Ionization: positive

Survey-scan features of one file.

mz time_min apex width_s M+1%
566.554 17.20 1.7e2 15 -
582.594 17.20 1.3e2 18 -
273.168 17.20 1.3e2 22 -
452.402 17.20 1.2e2 6 -
600.500 17.21 1.8e2 13 -
396.337 17.21 1.6e2 50 -
461.380 17.21 1.3e2 41 -
475.396 17.21 1.2e2 35 -
584.490 17.21 1.2e2 13 -
614.497 17.22 1.9e2 8 -
552.537 17.22 1.9e2 22 -
419.320 17.22 1.9e2 15 -
468.392 17.22 1.4e2 5 -
568.580 17.22 1.2e2 9 -
572.462 17.23 2.3e2 8 -
608.599 17.23 2.0e2 6 42
590.561 17.23 1.6e2 9 -
538.521 17.23 1.6e2 7 -
573.458 17.23 1.4e2 14 -
571.467 17.23 1.4e2 25 -
628.541 17.23 1.3e2 9 -
642.560 17.23 1.2e2 7 -
576.541 17.24 1.7e2 25 -
620.605 17.24 1.6e2 8 -
588.547 17.24 1.3e2 5 -
548.514 17.25 1.5e2 6 -
630.580 17.25 1.2e2 6 -
590.553 17.26 1.6e2 4 -
510.492 17.26 1.3e2 12 -
508.471 17.26 1.3e2 10 -
662.654 17.26 1.2e2 41 -
401.288 17.27 1.9e2 29 -
580.575 17.27 1.8e2 34 -
542.437 17.27 1.4e2 17 -
357.261 17.28 1.5e2 19 -
452.399 17.28 1.3e2 19 -
499.401 17.28 1.3e2 64 -
548.507 17.28 1.6e2 18 57
656.565 17.28 1.5e2 14 -
615.507 17.29 1.2e2 10 -
596.611 17.29 1.2e2 11 -
445.323 17.30 1.7e2 12 -
482.417 17.31 2.0e2 11 -
632.604 17.31 1.5e2 15 -
709.516 17.32 1.6e2 8 -
606.595 17.32 1.6e2 4 -
468.396 17.32 1.5e2 5 -
680.490 17.32 1.3e2 7 -
491.427 17.32 1.2e2 22 -
731.504 17.32 1.2e2 5 -
764.540 17.33 6.0e2 6 43
763.522 17.33 5.9e2 7 -
663.459 17.33 3.6e2 7 48
694.502 17.33 3.3e2 6 48
750.528 17.33 2.6e2 6 60
552.543 17.33 1.5e2 7 43
538.528 17.33 1.5e2 15 -
512.418 17.33 1.4e2 4 -
634.627 17.33 1.4e2 5 -
556.446 17.33 1.2e2 3 -
708.515 17.34 2.6e2 7 67
670.588 17.34 1.2e2 16 -
578.551 17.35 1.7e2 6 -
419.328 17.35 1.4e2 15 -
564.544 17.36 1.7e2 31 -
473.371 17.36 1.2e2 17 -
572.461 17.38 2.1e2 6 -
573.467 17.39 1.3e2 5 -
524.506 17.39 1.4e2 9 -
614.503 17.40 1.9e2 3 -
529.435 17.41 1.7e2 9 -
520.475 17.41 1.6e2 44 -
482.409 17.41 1.5e2 10 -
508.475 17.41 1.2e2 9 -
552.537 17.42 1.8e2 9 -
606.599 17.42 1.7e2 4 -
531.439 17.42 1.3e2 6 -
860.681 17.42 1.3e2 5 -
860.670 17.43 1.5e2 5 56
634.625 17.43 1.4e2 6 -
556.462 17.43 1.3e2 6 -
560.504 17.43 1.2e2 12 -
566.561 17.44 1.7e2 14 -
816.641 17.44 1.6e2 6 60
487.385 17.45 1.3e2 5 -
576.549 17.45 1.3e2 6 -
438.382 17.45 1.3e2 22 -
572.461 17.45 2.1e2 3 -
512.414 17.45 1.3e2 23 -
632.609 17.46 1.4e2 13 -
517.429 17.46 1.3e2 13 -
628.542 17.46 1.3e2 9 -
702.546 17.46 1.3e2 8 -
772.618 17.47 2.4e2 5 50
620.607 17.47 1.8e2 21 -
538.521 17.47 1.6e2 4 -
615.509 17.47 1.4e2 11 -
556.452 17.47 1.3e2 5 -
574.517 17.47 1.3e2 9 -
487.379 17.47 1.2e2 8 -
610.623 17.47 1.2e2 11 -
590.554 17.48 1.6e2 23 -
396.336 17.48 1.4e2 12 -
656.565 17.48 1.3e2 15 -
636.642 17.48 1.2e2 9 -
612.519 17.48 1.2e2 3 -
684.206 17.50 1.1e3 8 69
698.222 17.50 3.8e2 8 69
699.222 17.50 2.8e2 4 -
792.567 17.50 2.7e2 4 68
728.596 17.50 2.6e2 6 53
592.572 17.50 1.7e2 17 -
658.513 17.50 1.3e2 9 -
798.525 17.50 1.2e2 2 -
634.617 17.50 1.5e2 6 -
684.570 17.51 3.0e2 7 60
614.504 17.51 1.9e2 9 -
542.434 17.52 1.4e2 6 -
524.510 17.53 1.4e2 10 -
506.456 17.53 1.3e2 9 -
642.562 17.53 1.2e2 11 -
640.544 17.54 3.0e2 5 -
594.589 17.54 1.8e2 30 -
564.537 17.54 1.8e2 5 -
510.490 17.54 1.2e2 10 -
622.624 17.55 1.7e2 16 -
601.493 17.55 1.4e2 12 -
536.517 17.55 1.3e2 4 -
596.512 17.55 2.4e2 4 56
526.429 17.55 1.6e2 4 -
566.553 17.56 1.9e2 16 -
552.516 17.57 2.6e2 4 -
522.488 17.57 1.7e2 18 -
557.455 17.57 1.5e2 25 -
684.581 17.57 1.4e2 7 -
586.493 17.57 1.4e2 6 -
548.513 17.57 1.3e2 15 -
573.450 17.57 1.2e2 5 -
998.296 17.58 7.5e2 7 93
1012.313 17.58 3.4e2 10 90
624.639 17.58 1.2e2 21 -
508.468 17.59 1.7e2 5 -
513.419 17.59 1.6e2 35 -
536.510 17.59 1.3e2 5 -
102.128 17.60 1.8e2 99 -
146.981 17.61 3.8e2 15 -
103.957 17.61 2.9e2 7 -
1003.270 17.61 2.8e2 8 81
469.394 17.61 1.5e2 3 -
441.362 17.61 1.2e2 8 -
401.288 17.62 2.4e2 24 27
273.167 17.62 1.2e2 32 -
519.448 17.62 1.2e2 8 -
357.261 17.63 2.0e2 17 25
445.318 17.64 2.0e2 8 -
473.364 17.64 1.2e2 9 -
777.237 17.66 1.2e2 4 -
608.601 17.66 1.6e2 5 -
790.253 17.66 1.4e2 4 77
217.105 17.66 1.2e2 37 -
632.602 17.67 1.4e2 7 -
524.515 17.67 1.3e2 5 -
527.428 17.67 1.3e2 7 -
522.493 17.68 1.4e2 9 -
564.539 17.69 1.7e2 11 -
498.402 17.69 1.7e2 44 -
550.527 17.69 1.6e2 19 -
538.523 17.69 1.6e2 5 -
454.379 17.70 2.2e2 13 -
552.536 17.70 1.7e2 7 -
578.560 17.71 1.8e2 26 -
503.422 17.71 1.5e2 10 -
658.520 17.71 1.3e2 10 -
479.429 17.71 1.2e2 17 -
572.451 17.72 1.8e2 4 -
482.418 17.72 1.6e2 4 -
646.622 17.72 1.3e2 44 -
455.392 17.72 1.2e2 9 -
366.320 17.72 1.6e2 11 -
538.529 17.72 1.4e2 5 -
588.544 17.72 1.4e2 13 -
628.541 17.72 1.3e2 5 -
477.414 17.72 1.3e2 10 -
503.430 17.72 1.2e2 5 -
424.364 17.72 1.2e2 6 -
606.596 17.73 1.7e2 5 -
614.495 17.73 1.7e2 3 -
608.608 17.73 1.7e2 7 -
634.624 17.73 1.6e2 15 -
534.491 17.73 1.4e2 39 -
493.439 17.73 1.2e2 27 -
586.489 17.74 1.6e2 6 -
496.453 17.74 1.6e2 11 -
618.586 17.74 1.4e2 11 -
535.477 17.74 1.3e2 5 -
491.427 17.74 1.3e2 13 -
560.503 17.74 1.3e2 13 -
601.503 17.74 1.3e2 5 -
699.503 17.74 1.2e2 5 -
443.335 17.74 1.2e2 39 -
